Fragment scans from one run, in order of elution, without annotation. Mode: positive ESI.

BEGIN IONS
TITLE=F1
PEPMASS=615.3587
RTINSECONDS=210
89.060 999
133.086 988
177.111 862
210.117 699
283.167 573
188.106 433
232.133 385
166.091 348
254.145 340
243.148 266
END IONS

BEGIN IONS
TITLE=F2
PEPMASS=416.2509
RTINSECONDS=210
89.061 999
133.085 896
177.112 502
188.105 430
173.095 403
166.091 379
144.076 369
151.082 309
102.066 294
217.126 279
END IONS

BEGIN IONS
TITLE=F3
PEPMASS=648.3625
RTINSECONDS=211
648.361 999
645.882 172
646.385 135
645.353 129
637.876 78
637.371 65
133.084 52
232.131 40
177.113 34
321.142 31
END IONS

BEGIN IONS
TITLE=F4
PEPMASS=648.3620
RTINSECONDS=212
648.360 999
133.086 278
645.893 196
177.112 173
645.352 133
89.061 123
265.159 84
646.369 82
309.192 81
188.102 74
END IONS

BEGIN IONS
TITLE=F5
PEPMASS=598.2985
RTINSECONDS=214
184.072 999
598.298 705
595.363 455
596.324 135
596.363 93
185.077 87
232.125 56
177.107 51
89.059 48
124.997 37
END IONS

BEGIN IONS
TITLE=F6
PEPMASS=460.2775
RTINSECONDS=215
89.059 999
133.085 669
177.109 280
87.045 204
155.103 198
188.100 194
144.080 181
199.122 155
195.110 141
221.137 136
END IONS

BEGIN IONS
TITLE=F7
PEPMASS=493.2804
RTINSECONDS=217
493.278 999
491.260 139
89.058 135
490.268 125
490.769 119
133.085 114
177.111 69
188.102 67
199.127 41
491.773 34
END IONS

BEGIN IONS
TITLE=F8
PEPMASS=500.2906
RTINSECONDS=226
500.289 999
133.084 171
497.276 147
89.059 146
173.098 83
497.772 78
99.043 66
177.108 65
206.130 54
221.139 52
END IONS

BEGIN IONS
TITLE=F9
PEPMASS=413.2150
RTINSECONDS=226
413.213 999
411.204 126
133.097 36
397.181 32
241.155 31
111.079 30
125.095 30
163.113 30
135.081 29
141.093 29
END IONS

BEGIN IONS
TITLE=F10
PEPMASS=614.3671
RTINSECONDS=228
611.335 999
188.101 848
133.084 787
89.060 614
177.115 580
611.378 536
595.338 424
610.841 402
454.276 312
327.191 273
END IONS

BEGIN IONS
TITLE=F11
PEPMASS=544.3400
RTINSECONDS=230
89.059 999
177.113 831
133.085 797
541.307 562
453.252 394
221.139 365
409.100 365
542.306 322
542.327 322
147.106 317
END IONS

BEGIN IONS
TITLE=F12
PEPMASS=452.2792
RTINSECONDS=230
335.182 999
450.252 735
89.059 532
133.085 497
449.247 493
180.101 321
336.184 304
435.261 264
435.195 238
158.093 225
END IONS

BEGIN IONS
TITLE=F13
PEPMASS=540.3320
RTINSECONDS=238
537.337 999
89.060 404
177.112 402
133.087 394
538.346 360
80.054 127
195.123 127
214.109 117
188.105 115
101.061 109
END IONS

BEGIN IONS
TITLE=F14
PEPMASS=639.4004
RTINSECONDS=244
637.399 999
133.085 623
636.372 480
177.111 435
89.059 414
637.329 285
155.097 282
199.127 278
309.171 244
636.899 237
END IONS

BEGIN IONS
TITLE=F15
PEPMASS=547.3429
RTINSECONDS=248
177.110 999
133.084 936
89.058 873
166.093 659
545.310 635
173.111 622
545.276 609
547.336 578
191.126 471
544.313 459
END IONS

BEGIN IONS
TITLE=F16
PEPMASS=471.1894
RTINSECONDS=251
471.190 999
245.069 337
263.078 177
227.125 148
227.059 142
455.222 132
469.237 110
469.331 110
125.094 97
177.082 97
END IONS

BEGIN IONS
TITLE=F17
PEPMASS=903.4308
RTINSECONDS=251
471.191 999
263.081 267
472.191 202
301.095 188
227.060 117
903.425 88
245.069 87
319.107 84
455.227 81
473.186 42
END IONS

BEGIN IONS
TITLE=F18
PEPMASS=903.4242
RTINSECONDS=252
471.191 999
472.192 299
263.080 170
245.070 146
301.094 115
227.058 103
903.432 100
455.222 98
319.106 83
473.195 68
END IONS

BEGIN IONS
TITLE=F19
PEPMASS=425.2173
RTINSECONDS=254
425.216 999
423.235 372
289.133 105
235.130 95
273.107 90
279.156 88
407.255 86
183.110 77
409.229 77
211.089 75
END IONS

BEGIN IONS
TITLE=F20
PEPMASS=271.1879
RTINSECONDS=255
271.189 999
249.177 153
157.110 109
175.092 109
83.084 103
217.115 103
97.065 97
137.098 97
160.069 87
213.151 87
END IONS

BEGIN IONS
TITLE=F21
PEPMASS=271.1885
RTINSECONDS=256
271.190 999
133.103 128
249.108 101
119.083 86
139.104 83
187.077 83
245.159 73
175.150 65
269.134 65
137.050 60
END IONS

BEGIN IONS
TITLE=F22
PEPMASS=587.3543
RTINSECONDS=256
585.327 999
133.087 809
101.060 719
361.201 689
115.073 589
569.304 580
293.204 559
413.216 539
89.059 490
304.058 460
END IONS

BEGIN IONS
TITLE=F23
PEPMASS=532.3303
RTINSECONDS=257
133.088 999
529.240 938
529.290 785
401.215 754
309.166 571
149.097 520
191.106 500
225.160 500
113.063 459
359.182 459
END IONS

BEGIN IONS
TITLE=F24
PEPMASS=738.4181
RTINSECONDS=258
184.073 999
738.416 576
735.435 495
736.383 220
734.936 194
307.153 149
721.981 136
451.232 133
455.209 133
177.056 123
END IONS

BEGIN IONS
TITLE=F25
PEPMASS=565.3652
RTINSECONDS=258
563.356 999
563.285 280
115.075 182
562.344 167
137.099 164
387.244 154
177.116 141
562.311 126
97.066 123
162.110 123
END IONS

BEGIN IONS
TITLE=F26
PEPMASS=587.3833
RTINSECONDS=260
89.060 999
584.340 815
133.082 736
585.318 631
585.361 535
585.251 508
585.659 491
317.213 421
235.148 403
576.344 403
END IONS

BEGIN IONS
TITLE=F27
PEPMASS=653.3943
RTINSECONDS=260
650.364 999
651.402 999
651.367 859
133.085 691
115.077 654
209.116 598
235.153 541
251.120 504
179.070 495
379.180 476
END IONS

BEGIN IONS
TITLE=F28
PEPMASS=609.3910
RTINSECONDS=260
607.352 999
607.285 558
133.087 430
137.060 391
177.113 391
239.127 346
606.366 307
571.356 290
213.790 246
265.145 235
END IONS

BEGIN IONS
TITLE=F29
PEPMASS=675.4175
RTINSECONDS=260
673.364 999
672.917 731
421.223 618
147.100 607
195.135 607
349.196 536
75.043 525
637.297 484
259.126 474
247.105 433
END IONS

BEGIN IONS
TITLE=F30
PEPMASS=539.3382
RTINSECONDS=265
536.326 999
537.336 799
537.275 555
133.086 338
167.104 250
199.099 230
478.278 217
125.094 214
387.237 214
190.122 204
END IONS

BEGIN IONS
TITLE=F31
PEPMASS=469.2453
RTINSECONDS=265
469.239 999
467.259 517
466.251 237
123.080 191
433.254 177
123.042 146
234.112 146
191.145 131
245.135 128
283.153 128
END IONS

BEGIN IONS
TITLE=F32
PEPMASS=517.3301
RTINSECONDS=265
515.282 999
133.088 513
501.322 467
248.090 440
276.142 440
495.283 440
103.076 431
316.162 422
429.273 413
303.185 385
END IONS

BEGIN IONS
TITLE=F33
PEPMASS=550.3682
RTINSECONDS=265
547.301 999
547.362 675
548.346 641
548.295 496
349.194 448
433.217 441
191.129 407
173.076 372
133.088 365
184.074 358
END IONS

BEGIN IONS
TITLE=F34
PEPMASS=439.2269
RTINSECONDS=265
439.229 999
437.281 244
437.254 228
436.274 205
437.210 147
95.084 85
205.061 74
227.063 74
191.103 72
332.680 72
END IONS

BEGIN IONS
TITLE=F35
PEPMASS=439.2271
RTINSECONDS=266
439.231 999
437.276 171
436.268 127
99.042 126
437.217 108
421.161 75
184.075 68
379.206 66
123.082 63
179.105 59
END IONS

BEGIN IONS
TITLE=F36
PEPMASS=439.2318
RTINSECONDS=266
439.232 999
437.290 188
437.254 169
436.269 147
437.218 131
133.082 51
425.246 45
420.242 44
280.156 42
177.132 41
END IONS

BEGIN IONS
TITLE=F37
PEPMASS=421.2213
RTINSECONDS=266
421.222 999
419.238 758
419.273 388
233.114 363
211.095 231
419.202 120
258.001 91
279.017 87
203.138 83
275.136 83
END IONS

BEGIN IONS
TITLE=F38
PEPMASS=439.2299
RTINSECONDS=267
439.231 999
436.276 161
437.271 130
312.129 39
163.110 37
177.116 36
133.084 31
283.153 30
424.232 30
421.279 29
END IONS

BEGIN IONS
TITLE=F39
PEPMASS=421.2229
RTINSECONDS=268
421.220 999
419.241 625
419.275 617
361.239 187
99.044 139
419.311 139
233.115 136
131.108 105
200.057 102
309.127 96
END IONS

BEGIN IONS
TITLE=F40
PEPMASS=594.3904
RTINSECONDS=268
591.343 999
591.294 469
89.058 463
592.355 456
133.086 402
80.054 382
177.111 375
131.068 355
592.313 349
175.097 335
END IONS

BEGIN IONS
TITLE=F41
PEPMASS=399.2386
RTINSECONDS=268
399.234 999
211.135 637
227.126 398
397.175 279
397.277 279
397.227 232
97.070 209
195.105 183
228.129 179
341.126 166
END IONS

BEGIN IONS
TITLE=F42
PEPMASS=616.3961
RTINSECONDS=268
245.938 999
477.991 824
540.003 819
212.913 765
558.016 701
393.976 664
247.929 654
285.949 537
329.955 537
413.975 526
END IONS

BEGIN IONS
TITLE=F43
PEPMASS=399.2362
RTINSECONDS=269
399.241 999
227.127 207
397.224 202
189.111 199
211.135 199
193.120 155
379.245 155
125.096 118
143.106 113
171.105 103
END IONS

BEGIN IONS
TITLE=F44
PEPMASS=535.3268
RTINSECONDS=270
533.307 999
535.323 936
419.242 169
387.226 112
101.058 111
477.263 111
165.094 109
163.114 106
461.248 103
227.127 100
END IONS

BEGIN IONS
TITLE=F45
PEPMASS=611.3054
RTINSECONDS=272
611.303 999
609.350 263
609.321 209
608.342 182
133.093 99
276.151 96
609.680 89
267.153 85
369.196 76
87.043 75
END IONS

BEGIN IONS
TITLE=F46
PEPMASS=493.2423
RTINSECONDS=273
493.245 999
491.290 521
490.293 208
249.112 174
490.252 152
305.137 123
209.080 118
477.311 116
125.095 111
133.089 111
END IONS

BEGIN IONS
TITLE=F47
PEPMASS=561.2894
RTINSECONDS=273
213.111 999
525.272 974
559.324 965
89.059 735
401.222 624
543.278 615
505.303 589
177.110 512
373.182 478
543.306 478
END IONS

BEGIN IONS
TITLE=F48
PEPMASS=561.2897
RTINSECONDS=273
213.112 999
227.127 799
543.286 714
559.320 664
387.209 500
153.091 492
151.085 478
558.293 414
199.090 392
117.091 371
END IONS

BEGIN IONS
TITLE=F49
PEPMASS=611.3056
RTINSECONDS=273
611.307 999
609.334 388
608.314 206
608.366 177
339.198 148
173.120 132
608.426 129
334.135 124
448.263 116
609.667 113
END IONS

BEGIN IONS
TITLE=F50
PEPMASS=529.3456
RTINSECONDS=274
529.349 999
527.322 429
133.085 336
527.254 234
127.075 231
207.134 201
511.282 189
155.105 144
492.302 144
101.057 135
END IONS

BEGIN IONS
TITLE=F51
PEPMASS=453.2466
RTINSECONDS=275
453.247 999
451.267 249
450.259 92
450.496 86
451.173 77
89.060 76
227.055 70
436.304 61
351.218 59
105.077 50
END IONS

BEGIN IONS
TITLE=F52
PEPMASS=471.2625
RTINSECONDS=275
227.127 999
453.251 478
469.288 400
245.138 380
454.245 310
469.247 214
228.133 205
283.159 169
469.205 158
116.089 149
END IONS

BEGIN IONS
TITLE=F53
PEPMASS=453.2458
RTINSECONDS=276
453.248 999
451.263 759
451.325 201
265.143 129
85.064 118
363.218 118
164.116 106
203.151 106
234.112 106
291.156 106
END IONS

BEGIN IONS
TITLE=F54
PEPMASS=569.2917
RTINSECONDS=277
569.296 999
567.310 138
567.355 120
415.245 72
89.059 62
566.353 61
567.263 61
381.182 50
409.182 47
177.108 45
END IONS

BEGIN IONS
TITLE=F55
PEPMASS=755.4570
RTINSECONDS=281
755.459 999
89.059 256
177.111 216
753.395 159
435.277 153
184.070 149
584.720 133
390.221 126
450.147 126
143.088 120
END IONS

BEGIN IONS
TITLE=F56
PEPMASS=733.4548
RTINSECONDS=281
733.448 999
731.442 247
184.078 231
417.234 231
731.389 219
133.085 143
115.077 137
355.158 137
419.229 137
121.109 134
END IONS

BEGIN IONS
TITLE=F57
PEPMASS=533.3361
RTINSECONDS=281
531.289 999
373.223 668
515.321 612
89.061 580
387.236 349
133.086 329
177.113 273
531.347 266
125.096 226
374.220 211
END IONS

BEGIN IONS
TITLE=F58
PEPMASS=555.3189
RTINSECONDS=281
555.315 999
553.328 215
227.124 94
519.325 84
553.663 84
552.309 81
89.058 72
553.264 72
153.089 69
163.111 69
END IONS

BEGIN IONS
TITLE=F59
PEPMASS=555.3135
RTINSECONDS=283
555.312 999
553.331 177
131.071 106
166.092 89
191.103 86
539.366 86
245.139 83
413.187 83
305.175 80
552.319 80
END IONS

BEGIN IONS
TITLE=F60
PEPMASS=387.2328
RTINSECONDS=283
387.235 999
385.292 108
201.051 98
95.086 88
299.262 83
369.259 83
147.113 77
211.095 71
229.073 67
309.205 67
END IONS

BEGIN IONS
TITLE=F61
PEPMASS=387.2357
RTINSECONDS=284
387.235 999
385.251 123
229.095 83
276.204 83
131.082 78
307.131 76
171.081 72
295.177 72
385.320 72
370.214 69
END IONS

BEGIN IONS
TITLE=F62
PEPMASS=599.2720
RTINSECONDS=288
599.278 999
597.359 424
597.295 338
596.354 211
175.105 198
133.083 166
101.057 164
245.069 164
113.061 145
177.114 142
END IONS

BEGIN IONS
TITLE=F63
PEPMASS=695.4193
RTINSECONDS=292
695.422 999
693.384 165
692.384 110
184.073 88
692.078 88
101.063 83
173.118 82
693.763 60
89.063 56
133.082 54
END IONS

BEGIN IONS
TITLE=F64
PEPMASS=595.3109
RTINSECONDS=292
595.304 999
593.334 344
592.411 263
133.086 179
89.060 149
592.326 125
409.221 114
177.114 102
168.107 101
209.079 83
END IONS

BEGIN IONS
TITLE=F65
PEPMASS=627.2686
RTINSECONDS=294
627.272 999
624.033 866
227.126 572
625.324 492
624.329 314
231.056 208
245.068 203
89.061 195
439.164 195
213.042 183
END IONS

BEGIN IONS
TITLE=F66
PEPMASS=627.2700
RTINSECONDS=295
627.265 999
625.313 856
624.307 817
624.033 730
227.127 335
625.039 317
227.061 278
439.167 251
89.058 248
301.093 236
END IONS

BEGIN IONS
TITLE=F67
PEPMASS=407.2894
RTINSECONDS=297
407.290 999
183.138 128
405.350 111
131.086 108
202.160 108
157.099 103
257.043 103
272.155 97
123.117 94
157.068 89
END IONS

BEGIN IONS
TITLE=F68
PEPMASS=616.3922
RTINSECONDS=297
247.933 999
540.005 999
245.936 900
477.985 760
248.919 706
614.362 684
89.058 666
243.941 661
393.977 617
558.016 603
END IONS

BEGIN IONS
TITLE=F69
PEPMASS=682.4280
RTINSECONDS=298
679.462 999
133.087 761
679.333 437
680.469 411
89.060 343
680.411 310
680.333 271
680.366 228
177.113 219
115.073 215
END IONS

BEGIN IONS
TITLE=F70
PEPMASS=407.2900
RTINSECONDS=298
407.288 999
257.046 214
405.243 199
391.244 121
377.209 110
248.121 108
151.114 99
405.299 95
391.299 91
191.077 88
END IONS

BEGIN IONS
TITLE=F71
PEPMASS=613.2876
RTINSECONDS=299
613.289 999
611.307 546
425.187 477
245.070 289
89.060 229
263.080 212
301.097 169
453.183 167
597.326 167
115.077 165
END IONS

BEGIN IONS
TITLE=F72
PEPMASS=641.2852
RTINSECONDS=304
641.283 999
227.130 541
453.180 517
245.069 269
263.083 215
471.195 190
639.330 188
454.185 140
638.383 140
625.320 133
END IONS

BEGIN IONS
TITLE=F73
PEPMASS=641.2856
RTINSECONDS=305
641.288 999
263.080 314
453.182 271
227.131 214
471.192 211
639.338 189
245.074 134
638.383 103
401.217 99
335.226 86
END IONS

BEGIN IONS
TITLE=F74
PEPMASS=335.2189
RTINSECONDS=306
335.222 999
333.203 124
311.133 72
125.061 67
119.084 63
111.077 61
333.680 61
238.161 59
204.114 57
206.046 57
END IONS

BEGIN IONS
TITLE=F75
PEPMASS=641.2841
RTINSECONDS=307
641.289 999
453.180 311
638.406 287
639.331 238
227.131 234
89.060 209
263.080 191
133.089 171
454.183 167
245.069 158
END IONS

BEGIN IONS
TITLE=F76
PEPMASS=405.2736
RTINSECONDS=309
405.274 999
111.076 69
369.303 61
403.207 61
161.063 51
296.123 49
229.076 44
250.983 44
332.676 44
123.087 41
END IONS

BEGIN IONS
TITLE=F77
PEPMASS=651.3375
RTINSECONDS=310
651.338 999
649.364 905
133.085 396
177.113 342
648.408 273
335.218 210
235.144 198
333.163 173
245.134 170
277.133 170
END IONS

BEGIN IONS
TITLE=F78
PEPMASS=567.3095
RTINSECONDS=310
567.318 999
565.329 500
564.352 372
124.082 293
177.113 200
87.043 162
549.311 146
533.306 137
546.380 130
281.165 127
END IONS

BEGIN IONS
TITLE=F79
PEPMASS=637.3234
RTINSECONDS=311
637.320 999
635.389 478
133.085 280
635.333 264
89.059 225
177.112 212
634.391 207
634.360 187
124.082 159
635.261 139
END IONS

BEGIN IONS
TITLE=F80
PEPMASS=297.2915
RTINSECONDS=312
297.290 999
135.115 131
151.038 131
81.074 128
126.097 116
278.217 116
145.101 113
253.193 110
140.121 104
229.129 104
END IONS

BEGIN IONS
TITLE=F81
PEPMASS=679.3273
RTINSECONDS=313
679.328 999
677.438 891
89.059 539
677.355 486
677.073 281
677.317 261
133.080 255
365.182 193
335.187 183
293.197 166
END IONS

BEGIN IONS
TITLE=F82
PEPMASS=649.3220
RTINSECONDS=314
649.315 999
647.396 298
646.357 175
124.080 160
337.248 138
647.307 136
149.059 114
646.402 110
335.221 104
157.089 102
END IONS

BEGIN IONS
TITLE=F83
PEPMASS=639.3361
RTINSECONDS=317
639.338 999
637.355 360
636.389 324
637.390 324
133.085 304
636.444 235
177.111 224
637.312 194
80.054 158
89.059 158
END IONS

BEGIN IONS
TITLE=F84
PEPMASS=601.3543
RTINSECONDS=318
599.348 999
189.115 895
598.349 843
133.086 832
599.292 697
89.060 645
253.144 572
565.346 572
369.247 520
138.111 500
END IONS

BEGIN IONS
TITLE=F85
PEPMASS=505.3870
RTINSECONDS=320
505.392 999
503.302 749
503.339 594
350.311 554
225.097 397
351.323 306
342.262 152
187.113 139
484.322 130
87.046 125
END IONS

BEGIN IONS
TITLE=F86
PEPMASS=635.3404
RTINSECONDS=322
635.342 999
633.359 191
249.112 88
633.446 88
133.085 81
448.240 80
319.224 77
369.252 74
89.061 72
409.215 58
END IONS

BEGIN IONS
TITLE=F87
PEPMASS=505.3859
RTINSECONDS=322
350.316 999
505.385 605
503.343 262
225.098 230
351.320 215
503.297 161
291.195 52
173.097 50
489.290 47
489.340 42
END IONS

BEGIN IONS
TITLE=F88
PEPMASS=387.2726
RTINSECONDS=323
387.274 999
371.247 257
385.296 214
367.302 178
131.078 132
368.304 127
245.133 117
189.114 109
123.121 104
291.164 92
END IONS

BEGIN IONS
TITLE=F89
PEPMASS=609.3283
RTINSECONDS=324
609.321 999
607.347 129
606.406 111
133.083 105
607.400 94
525.328 77
427.353 73
335.175 72
256.835 67
437.212 66
END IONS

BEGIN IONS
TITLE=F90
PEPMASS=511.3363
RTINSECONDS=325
511.338 999
89.059 76
199.132 75
213.110 73
508.321 65
509.298 64
351.319 61
277.232 52
283.157 48
334.676 47
END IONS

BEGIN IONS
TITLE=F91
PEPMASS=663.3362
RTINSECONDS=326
663.337 999
661.392 270
661.353 149
475.230 134
249.106 114
184.073 87
89.061 67
438.218 67
275.204 64
397.252 51
END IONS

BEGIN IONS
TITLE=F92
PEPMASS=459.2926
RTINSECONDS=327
459.292 999
457.306 105
457.385 61
457.253 53
350.309 52
361.198 52
99.051 50
81.069 47
142.078 47
237.164 46
END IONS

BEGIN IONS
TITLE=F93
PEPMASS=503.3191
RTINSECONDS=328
503.317 999
350.315 700
225.097 320
501.337 317
351.322 239
501.278 198
347.188 81
453.342 78
350.137 70
345.209 64
END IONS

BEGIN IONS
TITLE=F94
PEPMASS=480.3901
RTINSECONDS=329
480.393 999
350.318 543
478.411 281
200.107 238
351.322 224
199.170 149
477.309 124
368.321 104
428.180 101
478.369 101
END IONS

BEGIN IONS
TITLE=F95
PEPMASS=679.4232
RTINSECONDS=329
679.425 999
184.076 95
677.362 85
677.397 77
676.404 52
227.128 48
435.258 48
464.253 47
659.455 45
133.088 44
END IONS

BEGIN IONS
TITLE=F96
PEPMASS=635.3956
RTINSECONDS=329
635.396 999
633.326 217
633.400 164
449.256 88
632.385 83
598.389 69
393.221 65
123.043 64
217.109 63
133.092 61
END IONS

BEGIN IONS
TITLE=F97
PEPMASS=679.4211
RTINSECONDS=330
679.424 999
677.420 210
677.379 156
89.060 92
249.067 78
223.136 69
133.090 64
227.133 64
363.213 59
676.496 52
END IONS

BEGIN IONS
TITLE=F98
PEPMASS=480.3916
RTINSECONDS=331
480.388 999
350.316 559
200.105 242
478.418 172
281.299 139
351.317 135
240.273 74
478.324 58
201.104 56
405.158 54
END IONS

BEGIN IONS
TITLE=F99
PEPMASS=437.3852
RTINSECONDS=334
437.385 999
157.097 217
435.370 146
435.325 118
435.268 49
158.099 33
325.327 29
198.120 22
114.057 14
141.057 14
END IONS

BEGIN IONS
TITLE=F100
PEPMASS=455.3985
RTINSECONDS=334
455.394 999
282.278 595
283.281 234
453.393 180
157.099 175
453.342 139
452.366 126
200.145 124
275.202 111
148.126 100
END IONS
